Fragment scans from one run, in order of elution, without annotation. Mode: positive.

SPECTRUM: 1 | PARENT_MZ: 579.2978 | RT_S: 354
MZ;Abundance
70.068;448
86.099;96
120.085;64
136.081;47
141.107;101
167.087;74
169.103;64
183.156;78
212.111;88
215.147;65
229.163;999
230.121;99
230.166;144
235.117;43
244.138;43
256.138;45
288.130;58
309.156;79
440.266;156
570.308;53
570.801;178
571.302;96

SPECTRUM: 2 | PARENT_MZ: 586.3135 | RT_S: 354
MZ;Abundance
70.068;626
86.099;176
120.085;124
136.080;508
155.087;199
183.155;445
204.106;116
211.151;196
212.111;174
213.095;162
217.141;314
230.122;999
231.125;137
235.153;186
245.137;418
252.144;142
263.149;192
284.134;155
301.161;694
302.163;117
337.235;390
365.231;155

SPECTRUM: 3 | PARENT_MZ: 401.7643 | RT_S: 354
MZ;Abundance
70.067;643
86.099;147
110.075;328
116.074;61
132.106;41
138.070;36
166.067;243
178.141;85
183.156;59
223.164;184
229.163;999
230.166;112
233.148;54
234.133;131
235.131;48
251.159;468
252.162;54
261.146;63
279.153;41
336.227;98
364.247;185
376.212;68

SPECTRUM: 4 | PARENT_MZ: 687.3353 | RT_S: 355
MZ;Abundance
70.067;341
86.099;86
110.075;58
147.082;168
167.088;96
183.155;71
185.099;80
212.111;147
217.089;155
217.140;93
226.164;75
227.111;62
229.163;999
230.166;138
233.105;99
244.138;854
245.138;136
288.129;133
440.266;289
441.268;70
619.289;62
685.380;64

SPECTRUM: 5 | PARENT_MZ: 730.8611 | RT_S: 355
MZ;Abundance
70.068;646
86.099;124
120.084;107
129.106;189
147.117;142
183.156;181
211.152;140
213.131;110
217.141;581
218.145;121
226.127;101
226.163;307
229.163;397
230.123;178
243.144;147
244.139;173
244.174;999
245.138;502
273.145;236
340.145;214
360.204;186
527.302;144

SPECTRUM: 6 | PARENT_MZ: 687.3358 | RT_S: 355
MZ;Abundance
70.067;336
86.099;81
147.081;117
167.087;97
185.098;58
211.152;54
212.110;183
217.089;150
217.142;85
226.162;97
227.111;67
229.163;999
230.166;128
233.104;82
244.138;826
245.140;124
288.130;93
440.266;291
441.269;75
534.240;75
619.294;53
678.843;60

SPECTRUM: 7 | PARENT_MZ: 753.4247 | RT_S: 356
MZ;Abundance
70.067;222
169.140;75
183.155;79
197.135;148
215.146;999
217.140;87
226.126;158
229.164;253
230.121;154
233.137;72
244.138;183
261.132;71
263.148;140
296.208;256
316.197;150
340.172;185
344.194;84
360.205;702
361.207;120
453.261;173
653.385;519
654.387;169

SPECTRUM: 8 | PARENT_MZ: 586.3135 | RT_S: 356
MZ;Abundance
70.067;508
86.100;135
120.085;94
136.080;384
155.087;195
183.156;429
204.105;145
211.152;186
212.110;223
217.141;355
230.121;273
235.153;240
245.137;428
252.143;174
263.148;236
284.134;206
301.161;999
302.164;199
337.236;338
365.231;164
455.259;106
507.277;109

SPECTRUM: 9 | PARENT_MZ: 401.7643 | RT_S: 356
MZ;Abundance
70.067;569
86.099;111
110.075;330
116.075;71
138.071;52
166.067;228
178.140;63
183.156;63
223.163;166
229.162;999
230.166;131
233.148;66
234.132;128
235.132;36
251.159;426
252.163;74
261.144;60
279.155;51
336.227;99
336.728;39
364.248;168
376.211;60

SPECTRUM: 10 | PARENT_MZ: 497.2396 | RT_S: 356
MZ;Abundance
70.067;276
72.083;42
86.099;95
101.074;43
110.075;42
116.074;999
117.077;63
120.085;58
136.081;232
183.156;40
185.062;38
229.161;42
230.086;110
233.136;81
243.117;28
244.137;35
247.113;67
261.131;51
279.145;41
358.150;89
358.188;33
376.201;64

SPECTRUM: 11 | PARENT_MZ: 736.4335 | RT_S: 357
MZ;Abundance
70.067;63
72.083;21
116.074;37
197.135;21
200.146;40
213.131;999
214.134;105
228.142;22
229.162;21
312.204;31

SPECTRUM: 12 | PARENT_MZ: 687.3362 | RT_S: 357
MZ;Abundance
70.067;269
86.099;49
120.085;40
147.082;60
167.087;70
185.098;66
189.093;47
212.111;139
217.089;197
217.141;56
229.163;999
230.166;102
244.138;414
245.140;48
288.130;102
309.157;46
343.210;50
440.266;302
441.266;63
534.239;68
619.292;55
678.844;56

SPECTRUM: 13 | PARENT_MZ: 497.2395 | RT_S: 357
MZ;Abundance
70.067;270
86.099;72
101.074;45
110.075;62
116.074;999
117.077;58
120.085;66
136.080;223
185.062;39
211.150;30
229.162;44
230.086;110
231.119;32
233.135;58
244.138;38
247.112;65
261.132;66
279.144;38
358.148;85
358.187;33
359.151;30
376.199;75

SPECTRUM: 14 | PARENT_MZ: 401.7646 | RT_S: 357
MZ;Abundance
70.067;562
86.099;124
110.075;297
116.074;43
166.067;249
178.140;71
183.156;50
211.152;36
223.163;155
229.163;999
230.166;115
233.147;46
234.132;137
251.159;444
252.161;48
261.143;73
279.154;42
336.227;77
336.729;33
364.247;176
365.250;31
376.210;57

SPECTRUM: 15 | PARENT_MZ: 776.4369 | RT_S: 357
MZ;Abundance
70.067;286
86.100;180
101.074;127
183.155;121
199.114;168
211.151;131
215.147;137
226.163;116
227.111;479
229.163;292
230.122;230
244.137;195
245.124;289
247.139;155
326.218;91
344.194;999
345.197;216
362.228;111
626.390;100
773.450;161
774.459;264
774.912;116

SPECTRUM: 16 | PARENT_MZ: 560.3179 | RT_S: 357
MZ;Abundance
70.067;358
72.083;260
116.074;115
118.090;280
120.085;145
171.155;381
199.115;220
199.151;377
217.141;111
227.110;283
229.126;120
245.136;229
342.193;251
344.194;999
345.197;104
405.228;183
427.286;110
455.280;248
463.769;525
464.270;166
472.257;126
472.308;107

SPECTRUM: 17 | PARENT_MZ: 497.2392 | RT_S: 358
MZ;Abundance
70.068;271
86.099;89
101.075;55
110.075;42
116.074;999
117.077;59
120.085;36
136.080;226
183.155;32
185.062;34
211.152;33
229.164;52
230.085;75
233.136;58
243.118;29
244.137;70
247.112;37
261.134;33
279.143;32
358.148;68
358.185;35
376.199;71

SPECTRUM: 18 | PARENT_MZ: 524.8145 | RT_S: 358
MZ;Abundance
70.067;481
72.083;124
86.099;223
110.075;576
116.075;929
120.084;133
136.080;999
183.156;252
211.151;167
217.141;144
223.162;100
229.163;304
235.153;522
236.155;110
245.137;89
251.159;142
263.148;378
348.215;260
392.241;101
393.760;270
394.262;104
523.310;181

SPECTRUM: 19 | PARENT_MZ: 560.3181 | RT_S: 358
MZ;Abundance
70.067;380
72.083;290
116.075;108
118.090;282
120.085;155
171.155;389
199.114;247
199.151;390
217.141;129
227.111;294
229.126;119
245.137;205
342.193;266
344.193;999
345.197;103
405.227;179
427.285;96
455.281;232
463.768;568
464.270;174
472.256;120
472.307;117

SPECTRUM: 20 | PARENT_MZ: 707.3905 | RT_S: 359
MZ;Abundance
70.067;383
72.083;145
86.099;205
110.074;119
116.074;502
169.103;121
183.156;333
186.130;964
187.133;123
211.151;297
214.127;219
223.162;268
229.163;852
230.122;999
233.103;170
244.138;167
245.136;161
250.127;177
251.159;146
284.135;120
326.220;186
509.206;225

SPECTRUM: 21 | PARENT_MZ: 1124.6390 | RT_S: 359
MZ;Abundance
199.151;56
342.192;217
344.193;266
454.245;117
455.234;55
455.280;304
456.284;82
472.256;168
472.307;98
486.288;72
555.349;90
583.343;999
584.347;334
585.349;82
653.425;147
654.426;70
682.415;113
781.487;460
782.489;210
926.528;934
927.531;469
928.533;131

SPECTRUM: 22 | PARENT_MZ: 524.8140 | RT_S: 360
MZ;Abundance
70.067;441
72.083;109
86.099;142
110.075;539
116.074;823
120.084;81
136.080;999
137.084;99
183.156;272
211.152;162
223.163;131
229.162;305
235.152;433
236.155;86
251.158;144
263.148;422
279.156;109
348.214;213
392.242;110
393.761;210
394.263;136
523.311;157

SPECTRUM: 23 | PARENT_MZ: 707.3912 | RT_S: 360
MZ;Abundance
70.068;483
86.099;183
116.074;554
141.107;136
183.156;291
186.130;999
211.151;389
214.126;251
217.140;142
223.162;182
229.163;854
230.121;887
231.125;141
244.138;171
245.137;167
250.126;222
251.160;136
284.135;192
326.219;189
460.272;148
509.205;184
705.419;164

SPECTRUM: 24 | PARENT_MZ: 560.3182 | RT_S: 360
MZ;Abundance
70.067;336
72.083;246
84.047;100
118.090;248
120.085;135
171.155;371
199.114;239
199.151;377
217.141;126
227.110;278
229.126;119
245.136;209
342.193;239
344.193;999
345.196;98
405.226;187
427.284;91
455.280;230
463.768;602
464.269;173
472.256;116
472.307;119

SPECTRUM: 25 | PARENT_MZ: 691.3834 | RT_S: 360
MZ;Abundance
70.067;384
86.099;120
147.081;206
183.154;106
185.098;71
211.153;80
212.110;74
215.146;205
217.090;71
217.142;127
226.164;126
229.162;597
230.166;241
233.104;100
244.138;999
245.139;234
251.160;80
288.128;77
440.263;79
527.299;91
688.859;273
689.369;150

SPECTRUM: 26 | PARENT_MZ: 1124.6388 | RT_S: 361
MZ;Abundance
199.150;53
342.192;203
344.193;231
454.245;110
455.280;290
456.283;69
472.256;160
472.307;85
486.287;67
555.349;93
583.343;999
584.346;328
585.349;76
653.424;140
654.426;69
682.414;120
781.486;488
782.490;228
783.492;52
926.528;993
927.531;505
928.534;132

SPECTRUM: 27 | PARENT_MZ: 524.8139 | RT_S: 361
MZ;Abundance
70.067;554
72.083;96
86.099;215
110.075;597
116.074;999
120.084;123
136.080;973
183.155;298
201.128;86
211.151;157
215.146;180
223.163;99
229.126;117
229.163;474
235.153;440
251.159;170
263.148;429
279.157;98
348.216;221
392.242;109
393.758;165
523.310;202

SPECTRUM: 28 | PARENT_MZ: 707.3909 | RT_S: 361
MZ;Abundance
70.067;525
72.083;134
86.099;156
116.074;456
141.108;125
169.103;130
183.155;253
186.130;999
211.151;344
214.126;164
217.142;165
229.162;750
230.121;690
244.136;122
245.138;148
250.127;289
251.158;136
284.132;147
360.204;140
460.270;134
509.203;173
688.424;132

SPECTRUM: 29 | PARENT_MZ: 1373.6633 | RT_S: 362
MZ;Abundance
229.162;95
383.243;68
440.265;999
441.269;153
553.352;172
889.511;147
890.513;87
916.437;104
934.446;777
935.449;332
936.451;100
1124.669;113
1125.670;58
1145.550;117
1146.553;68
1356.686;49

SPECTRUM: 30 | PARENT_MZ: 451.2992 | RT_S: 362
MZ;Abundance
70.067;543
86.099;291
110.075;510
116.075;220
120.085;54
178.139;48
183.156;115
223.163;122
229.162;999
230.164;103
247.128;49
251.159;115
252.163;44
350.230;228
385.763;92

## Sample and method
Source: Burkholderia
Acquired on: impact
Run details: medium: LB; extract: solid-phase extraction; strain: Burkholderia cenocepacia J2315; genotype: hmgA variant
Dataset: Burkholderia trimethoprim LB
Accession: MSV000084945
